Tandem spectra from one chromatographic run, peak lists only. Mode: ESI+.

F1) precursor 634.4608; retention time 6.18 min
No.,mass,intensity
1,121.0637,137
2,177.1561,119
3,193.0858,111
4,226.9495,225
5,247.2067,202
6,269.1353,121
7,279.1794,114
8,291.2300,134
9,337.2313,121
10,362.9348,240
11,430.9116,111
12,451.2636,114
13,596.4588,129
14,609.2864,121
15,617.4354,460
16,617.5084,121
17,618.4307,255
18,634.4513,999

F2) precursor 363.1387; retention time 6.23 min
No.,mass,intensity
1,145.1079,393
2,157.0634,878
3,158.9597,424
4,159.1167,464
5,171.0321,434
6,180.1084,414
7,188.9785,504
8,209.1104,424
9,226.9533,948
10,277.1390,393
11,280.2107,414
12,286.3066,474
13,291.1147,525
14,294.1185,999
15,310.2675,464
16,314.2204,434
17,320.9023,414
18,361.1482,454

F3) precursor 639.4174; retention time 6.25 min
No.,mass,intensity
1,150.0058,682
2,170.0873,999
3,186.0841,901
4,199.0718,682
5,199.0923,634
6,216.0894,658
7,244.1346,585
8,259.1156,585
9,287.1514,670
10,301.1366,572
11,313.1030,609
12,354.0279,609
13,553.2860,645
14,574.1362,634
15,594.1630,597
16,610.2632,621
17,635.4640,658
18,637.3077,585

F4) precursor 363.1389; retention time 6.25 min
No.,mass,intensity
1,56.0821,323
2,119.0854,417
3,181.0765,338
4,204.7929,566
5,225.1287,299
6,226.1302,370
7,251.1199,354
8,253.0158,283
9,277.1341,354
10,277.1904,346
11,291.1133,999
12,293.1096,362
13,308.0732,323
14,319.1434,323
15,322.9055,385
16,328.1157,299
17,347.2303,433
18,361.2381,535

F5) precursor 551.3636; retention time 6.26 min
No.,mass,intensity
1,129.8633,438
2,135.0073,500
3,171.0548,489
4,186.0868,448
5,193.0744,469
6,194.9372,500
7,198.0227,489
8,200.1019,510
9,227.1159,479
10,258.2823,489
11,293.1874,469
12,465.2392,866
13,466.2566,999
14,469.1558,479
15,490.2789,459
16,519.3329,469
17,548.8437,785
18,549.3305,479

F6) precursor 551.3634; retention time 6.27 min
No.,mass,intensity
1,111.0424,597
2,115.9656,856
3,132.9869,584
4,133.1132,584
5,146.1046,584
6,156.0743,701
7,199.1306,778
8,200.1570,636
9,229.0969,584
10,287.1495,882
11,343.0560,584
12,425.2151,999
13,440.9389,752
14,481.2517,662
15,497.9367,701
16,510.7603,714
17,519.3331,649
18,519.8326,584

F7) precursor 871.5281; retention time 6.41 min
No.,mass,intensity
1,130.0382,71
2,258.2890,61
3,291.2519,57
4,300.6743,60
5,330.9160,75
6,347.2567,74
7,386.1481,61
8,415.0557,78
9,549.2705,56
10,563.1263,57
11,604.8724,68
12,700.8018,65
13,757.7632,65
14,806.9404,71
15,809.3619,63
16,849.4359,56
17,867.5816,59
18,871.5178,999

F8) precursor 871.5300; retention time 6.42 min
No.,mass,intensity
1,205.1493,38
2,226.9422,40
3,229.1784,39
4,237.1711,37
5,243.1359,43
6,342.2273,42
7,345.2405,49
8,408.9154,44
9,422.1409,48
10,462.8107,36
11,504.3086,38
12,525.1827,38
13,679.8334,42
14,775.7512,39
15,814.0627,58
16,815.4148,42
17,818.9878,38
18,871.5187,999

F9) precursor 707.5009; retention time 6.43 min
No.,mass,intensity
1,215.1369,924
2,226.9452,773
3,262.1223,980
4,288.9164,848
5,291.2247,791
6,311.1905,791
7,325.0983,829
8,440.8390,735
9,469.1779,867
10,589.3489,773
11,593.7927,735
12,611.4297,999
13,616.0151,716
14,616.0892,924
15,633.6460,773
16,674.0596,811
17,687.8484,754
18,703.5126,829

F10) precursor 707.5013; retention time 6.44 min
No.,mass,intensity
1,120.9868,628
2,207.1407,642
3,226.9512,770
4,235.1552,770
5,323.2596,999
6,343.2254,628
7,357.2632,756
8,405.2286,642
9,444.9641,642
10,457.8354,713
11,582.3439,628
12,588.2326,628
13,592.8176,642
14,601.1183,656
15,611.0206,628
16,662.0114,628
17,703.5348,827
18,704.5396,742

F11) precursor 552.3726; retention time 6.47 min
No.,mass,intensity
1,132.0796,602
2,185.0945,624
3,188.1450,545
4,195.1263,715
5,242.9278,670
6,254.1378,511
7,270.1775,511
8,277.1375,624
9,286.1723,567
10,289.1766,647
11,345.2403,522
12,482.8860,511
13,484.9087,635
14,494.9969,511
15,507.0965,511
16,519.3221,999
17,519.8375,908
18,527.3281,534

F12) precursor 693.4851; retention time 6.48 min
No.,mass,intensity
1,107.9684,951
2,171.0607,729
3,203.0961,634
4,220.1044,698
5,226.9523,888
6,257.0876,682
7,296.1016,698
8,314.2804,634
9,355.2011,618
10,356.7482,761
11,356.9211,920
12,385.2449,999
13,430.1150,682
14,492.8826,586
15,540.2769,491
16,587.2775,603
17,650.7836,618
18,689.5179,856

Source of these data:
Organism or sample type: Cyanobacteria
Instrument: maXis
Preparation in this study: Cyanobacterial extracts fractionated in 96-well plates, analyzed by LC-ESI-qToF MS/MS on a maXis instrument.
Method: LC-ESI-qToF MS/MS, maXis
Data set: Cyanobacteria
